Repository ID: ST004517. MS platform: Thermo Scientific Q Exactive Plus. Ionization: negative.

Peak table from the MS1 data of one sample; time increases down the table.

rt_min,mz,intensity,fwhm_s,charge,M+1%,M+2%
11.77,534.3107,8.9e4,4,-,-,-
11.77,558.3110,8.0e4,3,-,-,-
11.77,550.1870,7.8e4,3,-,-,-
11.79,427.2158,7.4e5,3,1,25,-
11.79,505.1896,6.2e5,4,1,31,-
11.79,506.3482,6.0e5,3,1,31,8
11.79,490.2429,5.8e5,3,1,27,-
11.79,329.2336,5.5e5,6,-,-,-
11.79,887.4064,5.3e5,3,1,43,17
11.79,90.2847,4.4e5,3,-,-,-
11.79,529.2845,3.7e5,3,1,33,-
11.79,90.1716,3.5e5,3,-,-,-
11.79,469.3173,2.1e5,3,1,33,-
11.79,455.2656,1.7e5,25,1,33,-
11.79,101.3174,1.7e5,3,-,-,-
11.79,512.2632,1.6e5,3,1,39,-
11.79,865.5050,1.6e5,3,-,-,-
11.79,723.2503,1.6e5,4,1,52,-
11.79,97.4391,1.5e5,4,-,-,-
11.79,343.2128,1.4e5,7,-,-,-
11.79,112.8189,1.3e5,3,-,-,-
11.79,546.1927,1.3e5,3,1,37,-
11.79,911.5136,1.1e5,3,1,63,-
11.79,392.2294,9.8e4,3,-,-,-
11.79,409.2237,9.3e4,5,-,-,-
11.79,602.3373,8.7e4,16,1,60,-
11.79,506.2799,8.5e4,6,-,-,-
11.79,539.2678,8.4e4,4,-,-,-
11.79,390.2131,8.2e4,2,-,-,-
11.79,365.1970,7.8e4,12,-,-,-
11.80,931.4355,5.6e5,3,1,45,14
11.80,441.2860,3.3e5,24,-,-,-
11.80,311.2230,1.9e5,5,1,28,-
11.80,539.3235,1.8e5,3,-,-,-
11.81,975.4456,4.6e5,3,1,50,18
11.81,519.3444,4.6e5,2,-,-,-
11.81,551.1952,3.1e5,5,1,31,51
11.81,505.3292,2.3e5,2,-,-,-
11.81,229.1446,1.4e5,4,-,-,-
11.81,478.3176,1.4e5,4,1,42,-
11.81,572.3260,1.2e5,4,1,28,-
11.81,767.2989,1.2e5,5,1,44,-
11.81,401.1273,1.0e5,4,-,-,-
11.82,359.1900,4.4e5,3,1,17,-
11.82,1019.4734,3.2e5,3,1,61,18
11.82,524.3420,2.4e5,4,1,36,-
11.82,357.2761,2.2e5,3,-,-,-
11.82,167.1442,2.1e5,3,-,-,-
11.82,511.2741,1.1e5,5,-,-,-
11.82,809.5443,1.1e5,3,-,-,-
11.82,811.3269,1.1e5,3,-,-,-
11.83,1063.5018,3.1e5,4,1,59,19
11.83,570.3437,2.7e5,3,1,41,-
11.83,241.1448,2.0e5,3,-,-,-
11.83,855.3797,9.8e4,4,1,42,-
11.83,330.2368,8.6e4,7,-,-,-
11.83,399.1488,8.4e4,3,-,-,-
11.85,483.3330,4.9e5,4,1,27,-
11.85,469.2267,4.8e5,4,1,25,-
11.85,315.0642,4.5e5,4,1,10,-
11.85,1107.5088,2.3e5,4,1,53,-
11.85,505.1360,7.6e4,3,-,-,-
11.86,449.2548,8.0e5,4,1,27,-
11.86,327.2178,3.3e5,7,1,19,-
11.86,1151.5358,1.8e5,3,1,59,25
11.86,487.3432,1.5e5,3,-,-,-
11.86,1195.5628,1.2e5,4,1,56,21
11.86,609.3296,8.8e4,6,1,36,-
11.86,400.0801,7.6e4,4,-,-,-
11.86,187.1341,1.5e5,3,-,-,-
11.86,343.2604,1.4e5,2,-,-,-
11.86,297.0473,7.4e4,3,-,-,-
11.88,535.2738,3.3e5,3,1,33,-
11.88,464.2192,3.1e5,4,1,31,-
11.88,345.1710,8.0e4,2,-,-,-
11.88,423.2755,1.6e5,3,-,-,-
11.88,418.2139,1.2e5,4,1,24,-
11.90,408.2969,8.9e5,2,1,21,-
11.90,452.3232,7.4e5,3,1,23,-
11.90,513.2895,4.0e5,3,1,27,-
11.90,599.2517,2.4e5,3,1,34,-
11.90,301.1196,1.8e5,3,-,-,-
11.90,313.0180,1.1e5,3,1,18,-
11.90,473.1093,9.6e4,3,-,-,-
11.90,399.1850,1.1e5,3,1,21,-
11.91,553.3208,5.0e5,3,1,32,3
11.91,327.2656,2.4e5,2,-,-,-
11.91,290.1976,1.4e5,7,1,19,-
11.91,415.2704,8.7e4,27,-,-,-
11.92,329.2336,8.3e5,4,1,18,-
11.92,331.2493,1.5e5,2,-,-,-
11.93,729.3708,8.1e4,2,-,-,-
11.93,426.2326,7.9e4,3,1,37,-
11.94,422.2584,3.2e5,3,1,25,-
11.94,418.2634,1.8e5,2,-,-,-
11.94,633.2930,1.8e5,3,1,36,-
11.94,197.8081,1.7e5,6,-,-,-
11.94,195.8110,1.1e5,6,-,-,-
11.94,199.8052,8.0e4,6,-,-,-
11.94,607.3857,7.6e4,3,1,38,-
11.95,611.3437,2.5e5,3,1,35,-
11.95,539.2302,1.2e5,3,1,24,-
11.96,189.8582,4.8e5,30,-,-,-
11.97,387.2868,8.1e5,3,1,23,-
11.97,101.9809,6.2e5,21,-,-,-
11.97,496.3364,3.8e5,7,-,-,-
11.97,124.0016,2.9e5,18,-,-,-
11.97,193.0872,2.4e5,3,-,-,-
11.97,84.9907,1.9e5,23,-,-,-
11.97,168.9868,1.4e5,21,-,-,-
11.97,129.9758,1.3e5,23,-,-,-
11.97,534.3442,1.0e5,5,1,27,-
11.97,375.1943,8.9e4,5,1,21,-
11.98,84.0090,3.3e5,7,-,-,-
11.98,313.2389,1.7e5,3,-,-,-
11.98,102.9488,1.3e5,33,-,-,-
11.98,417.1823,1.3e5,3,-,-,-
11.98,191.0077,1.2e5,19,-,-,-
11.98,359.2808,1.1e5,3,-,-,-
11.98,494.2302,8.6e4,3,-,-,-
11.98,336.8589,8.0e4,22,-,-,-
11.99,187.8612,7.7e5,30,-,-,-
11.99,162.8392,4.2e5,10,-,-,-
11.99,160.8421,4.1e5,11,-,-,-
11.99,413.1643,2.7e5,4,-,-,-
11.99,141.8681,1.3e5,8,-,-,-
11.99,164.8362,1.2e5,10,-,-,-
11.99,551.3052,1.0e5,4,-,-,-
11.99,169.0256,8.7e4,6,-,-,-
11.99,321.2075,8.2e4,2,-,-,-
11.99,143.8652,8.1e4,30,-,-,-
12.01,461.2911,7.3e5,3,1,29,-
12.01,475.2681,6.7e5,3,1,27,-
12.01,492.2969,4.5e5,3,1,31,-
12.01,294.6198,4.3e5,12,-,-,-
12.01,513.2898,3.5e5,6,-,-,-
12.01,553.2113,2.6e5,3,1,30,-
12.01,470.2761,2.5e5,3,1,27,-
12.01,315.1817,1.9e5,4,1,19,-
12.01,531.3000,1.7e5,3,-,-,-
12.01,535.2739,1.4e5,4,1,37,-
12.01,403.2492,1.2e5,3,-,-,-
12.01,523.3103,1.2e5,4,-,-,-
12.01,183.8485,7.7e4,14,-,-,-
12.01,442.2898,7.5e4,23,-,-,-
12.02,511.2739,4.9e5,4,1,29,-
12.02,499.2374,3.6e5,4,1,27,-
12.02,351.2180,3.5e5,6,1,21,-
12.02,481.3174,2.4e5,12,-,-,-
12.02,447.1346,2.3e5,4,-,-,-
12.02,619.2778,1.5e5,3,-,-,-
12.03,425.2008,1.5e5,3,-,-,-
12.03,393.2648,1.3e5,3,-,-,-
12.03,291.0699,1.2e5,4,-,-,-
12.03,357.2650,7.9e4,9,-,-,-
12.04,239.0599,6.1e5,3,-,-,-
12.04,298.1451,5.5e5,3,1,21,-
12.04,479.3018,2.4e5,4,1,28,-
12.04,378.2865,1.4e5,3,-,-,-
12.04,300.2547,1.3e5,2,-,-,-
12.04,223.0285,1.0e5,2,-,-,-
12.04,557.2793,7.5e4,3,-,-,-
12.05,520.3282,3.7e5,3,1,30,-
12.05,334.2602,2.9e5,3,-,-,-
12.05,393.2286,1.8e5,3,-,-,-
12.05,265.1084,1.5e5,4,-,-,-
12.05,449.3276,1.3e5,4,-,-,-
12.05,295.1215,1.2e5,12,-,-,-
12.05,482.3213,7.5e4,11,-,-,-
12.07,465.3223,4.4e5,4,1,30,-
12.07,499.3102,3.6e5,3,-,-,-
12.08,286.2389,9.7e5,3,1,18,-
12.08,146.9387,6.3e5,25,-,-,-
12.08,243.1604,2.4e5,4,-,-,-
12.08,258.9161,1.4e5,22,-,-,-
12.08,178.8806,7.4e4,16,-,-,-
12.09,522.3439,7.4e5,3,1,29,-
12.09,551.3220,2.0e5,3,1,34,-
12.09,473.3035,1.3e5,3,-,-,-
12.09,326.9035,9.5e4,17,-,-,-
12.09,543.2991,9.3e4,4,-,-,-
12.09,357.1380,9.2e4,3,-,-,-
12.09,315.0641,8.1e4,3,-,-,-
12.11,259.1917,3.0e5,3,1,15,-
12.11,509.2582,2.6e5,3,1,28,-
12.11,383.0714,1.8e5,3,-,-,-
12.11,415.1037,8.4e4,3,-,-,-
12.11,480.2802,8.1e4,3,-,-,-
12.12,300.2005,1.4e5,2,-,-,-
12.12,504.3181,9.9e4,2,1,36,-
12.12,242.1401,8.7e4,3,-,-,-
12.12,213.1499,7.6e4,3,-,-,-
12.13,435.2754,3.6e5,4,1,29,-
12.13,192.9290,1.0e5,24,-,-,-
12.13,397.2058,8.4e4,4,-,-,-
12.14,497.3489,6.7e5,3,1,29,-
12.14,427.1798,4.3e5,3,1,26,-
12.14,185.9497,1.7e5,22,-,-,-
12.14,253.1449,1.6e5,3,-,-,-
12.14,397.2597,1.6e5,18,1,21,-
